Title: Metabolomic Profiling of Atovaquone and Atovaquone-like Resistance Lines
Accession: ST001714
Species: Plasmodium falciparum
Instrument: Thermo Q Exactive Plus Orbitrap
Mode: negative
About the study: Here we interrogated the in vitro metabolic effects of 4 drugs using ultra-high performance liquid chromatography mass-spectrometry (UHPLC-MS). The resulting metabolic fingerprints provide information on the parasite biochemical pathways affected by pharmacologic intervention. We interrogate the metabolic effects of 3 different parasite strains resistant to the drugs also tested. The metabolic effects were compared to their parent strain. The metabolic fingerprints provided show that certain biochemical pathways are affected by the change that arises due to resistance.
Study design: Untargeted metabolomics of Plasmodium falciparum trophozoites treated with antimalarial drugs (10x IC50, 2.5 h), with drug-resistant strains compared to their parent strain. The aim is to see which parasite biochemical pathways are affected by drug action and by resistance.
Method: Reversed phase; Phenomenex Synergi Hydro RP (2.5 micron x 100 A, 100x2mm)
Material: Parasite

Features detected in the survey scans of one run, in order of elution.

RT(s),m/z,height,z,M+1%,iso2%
460,203.073,5.2e4,-,-,-
460,210.054,4.5e4,-,-,-
460,349.049,1.5e5,-,-,-
460,146.046,8.0e4,-,-,-
460,170.007,7.3e4,-,-,-
460,168.066,7.1e4,-,-,-
461,141.000,1.2e5,-,-,-
461,268.049,6.7e4,-,-,-
461,187.047,5.2e4,-,-,-
464,127.017,5.8e4,-,-,-
465,141.028,8.5e4,-,-,-
465,232.998,5.4e4,-,-,-
465,147.030,4.7e4,-,-,-
465,128.005,1.8e5,-,-,-
465,203.032,1.4e5,-,-,-
465,154.996,5.8e4,-,-,-
465,239.128,4.6e4,-,-,-
466,100.004,7.7e4,-,-,-
466,157.050,4.8e4,-,-,-
466,156.965,4.8e4,-,-,-
467,194.988,1.5e5,-,-,-
467,195.043,1.4e5,-,-,-
467,99.009,6.2e4,-,-,-
467,130.051,5.3e4,-,-,-
467,325.017,4.8e4,-,-,-
468,387.026,2.2e5,-,-,-
468,204.124,1.8e5,-,-,-
468,173.129,1.5e5,-,-,-
468,141.034,1.2e5,-,-,-
468,198.038,4.7e4,-,-,-
469,266.963,8.0e4,-,-,-
469,240.064,4.6e4,-,-,-
469,149.024,2.3e5,-,-,-
469,141.000,1.2e5,-,-,-
469,172.031,1.2e5,-,-,-
469,292.096,7.7e4,-,-,-
469,131.035,6.2e4,-,-,-
469,110.985,4.9e4,-,-,-
470,169.087,8.3e4,-,-,-
470,196.994,6.6e4,-,-,-
470,131.071,6.3e4,-,-,-
470,302.999,4.7e4,-,-,-
471,169.062,6.7e4,-,-,-
471,204.124,2.1e5,-,-,-
471,171.102,2.0e5,-,-,-
472,197.040,4.8e4,-,-,-
472,505.000,4.6e4,-,-,-
472,195.098,9.1e4,-,-,-
473,160.106,8.3e4,-,-,-
474,141.034,1.2e5,-,-,-
475,113.024,6.6e4,-,-,-
476,224.023,3.1e5,-,-,-
476,279.145,5.8e4,-,-,-
477,196.994,6.6e4,-,-,-
478,186.046,2.7e5,-,-,-
478,306.026,1.2e5,-,-,-
481,289.028,5.4e4,-,-,-
481,141.034,9.2e4,-,-,-
482,151.040,1.0e5,-,-,-
482,203.990,6.6e4,-,-,-
483,158.082,2.1e5,-,-,-
483,144.066,5.9e4,-,-,-
483,205.108,4.5e4,-,-,-
484,199.028,1.1e5,-,-,-
486,156.005,4.9e4,-,-,-
486,224.127,4.4e4,-,-,-
486,335.034,1.1e5,-,-,-
486,210.008,7.5e4,-,-,-
487,186.077,7.6e4,-,-,-
488,217.048,8.1e4,-,-,-
488,422.997,6.8e4,-,-,-
489,141.034,1.2e5,-,-,-
489,141.028,9.4e4,-,-,-
489,140.986,1.6e5,-,-,-
490,129.005,5.3e4,-,-,-
492,196.994,6.6e4,-,-,-
492,140.994,4.8e4,-,-,-
494,306.076,4.8e4,-,-,-
495,141.000,1.1e5,-,-,-
495,233.154,1.0e5,-,-,-
495,227.090,4.6e4,-,-,-
496,165.041,6.6e4,-,-,-
497,227.201,5.3e4,-,-,-
497,227.005,9.6e4,-,-,-
497,228.124,5.1e4,-,-,-
498,140.987,1.3e5,-,-,-
499,140.999,1.2e5,-,-,-
500,119.947,1.1e5,-,-,-
500,141.006,9.5e4,-,-,-
500,174.002,7.3e4,-,-,-
500,248.114,4.7e4,-,-,-
500,196.994,7.7e4,-,-,-
501,149.061,2.0e5,-,-,-
501,156.001,1.1e5,-,-,-
501,141.034,9.1e4,-,-,-
501,205.071,7.0e4,-,-,-
504,141.000,1.1e5,-,-,-
506,169.017,8.9e4,-,-,-
506,127.996,8.2e4,-,-,-
506,215.023,5.0e4,-,-,-
507,196.994,7.6e4,-,-,-
507,122.025,5.0e4,-,-,-
507,140.986,1.2e5,-,-,-
508,165.040,5.2e4,-,-,-
510,185.154,6.6e4,-,-,-
511,141.034,1.2e5,-,-,-
511,165.041,5.7e4,-,-,-
512,197.043,1.4e5,-,-,-
512,248.997,9.9e4,-,-,-
512,242.980,4.8e4,-,-,-
513,140.987,1.2e5,-,-,-
514,163.061,4.5e4,-,-,-
517,238.994,4.8e4,-,-,-
517,141.034,1.1e5,-,-,-
518,141.028,1.2e5,-,-,-
521,188.017,2.6e5,-,-,-
521,159.066,1.4e5,-,-,-
521,251.015,4.5e4,-,-,-
522,141.034,9.6e4,-,-,-
522,301.980,4.5e4,-,-,-
522,140.987,1.0e5,-,-,-
523,140.999,1.2e5,-,-,-
523,186.150,6.4e4,-,-,-
525,219.977,1.1e5,-,-,-
526,225.994,1.0e5,-,-,-
526,129.976,8.1e4,-,-,-
527,165.040,5.6e4,-,-,-
528,196.995,7.6e4,-,-,-
528,116.072,1.0e5,-,-,-
529,141.034,1.2e5,-,-,-
529,141.005,9.7e4,-,-,-
529,141.038,5.2e4,-,-,-
529,155.032,1.4e5,-,-,-
529,187.022,5.8e4,-,-,-
530,208.082,6.2e4,-,-,-
532,166.994,2.1e5,-,-,-
532,207.025,1.3e5,-,-,-
533,176.983,1.1e5,-,-,-
534,172.958,8.8e4,-,-,-
534,105.017,8.4e4,-,-,-
534,159.122,1.3e5,-,-,-
534,140.999,1.3e5,-,-,-
537,165.040,5.7e4,-,-,-
537,143.107,2.9e5,-,-,-
537,141.034,1.3e5,-,-,-
537,158.126,6.9e4,-,-,-
537,223.095,4.4e4,-,-,-
540,141.000,1.0e5,-,-,-
542,141.034,1.1e5,-,-,-
543,141.000,9.7e4,-,-,-
544,141.035,7.8e4,-,-,-
544,239.060,1.7e5,-,-,-
544,199.170,6.4e4,-,-,-
544,201.008,4.5e4,-,-,-
546,140.987,1.1e5,-,-,-
547,129.019,4.6e4,-,-,-
547,169.012,2.0e5,-,-,-
547,141.034,1.1e5,-,-,-
548,110.976,4.9e4,-,-,-
550,141.000,1.0e5,-,-,-
550,157.048,1.4e5,-,-,-
550,165.041,5.6e4,-,-,-
550,260.186,5.0e4,-,-,-
551,146.966,2.6e5,-,-,-
551,262.166,1.1e5,-,-,-
552,143.032,1.3e5,-,-,-
553,140.072,5.2e4,-,-,-
553,174.934,5.0e4,-,-,-
555,141.000,1.0e5,-,-,-
555,141.034,9.6e4,-,-,-
556,141.028,5.8e4,-,-,-
557,232.082,6.0e4,-,-,-
557,165.041,5.4e4,-,-,-
558,176.984,1.4e5,-,-,-
559,141.035,5.1e4,-,-,-
560,198.931,4.5e4,-,-,-
560,274.202,2.4e5,-,-,-
560,212.014,6.7e4,-,-,-
560,239.126,5.4e4,-,-,-
560,200.904,5.2e4,-,-,-
560,173.937,4.8e4,-,-,-
562,165.040,6.4e4,-,-,-
563,141.034,1.0e5,-,-,-
563,374.311,5.3e4,-,-,-
565,85.029,2.6e5,-,-,-
565,138.988,6.7e4,-,-,-
566,158.941,4.7e4,-,-,-
567,94.981,2.7e5,-,-,-
567,100.040,2.6e5,-,-,-
567,142.996,7.5e4,-,-,-
567,141.035,7.2e4,-,-,-
567,142.087,7.2e4,-,-,-
567,165.040,6.0e4,-,-,-
568,115.076,2.0e5,-,-,-
568,161.913,9.9e4,-,-,-
568,161.936,8.7e4,-,-,-
568,108.996,6.5e4,-,-,-
568,156.998,5.8e4,-,-,-
568,275.186,5.0e4,-,-,-
569,164.072,5.7e4,-,-,-
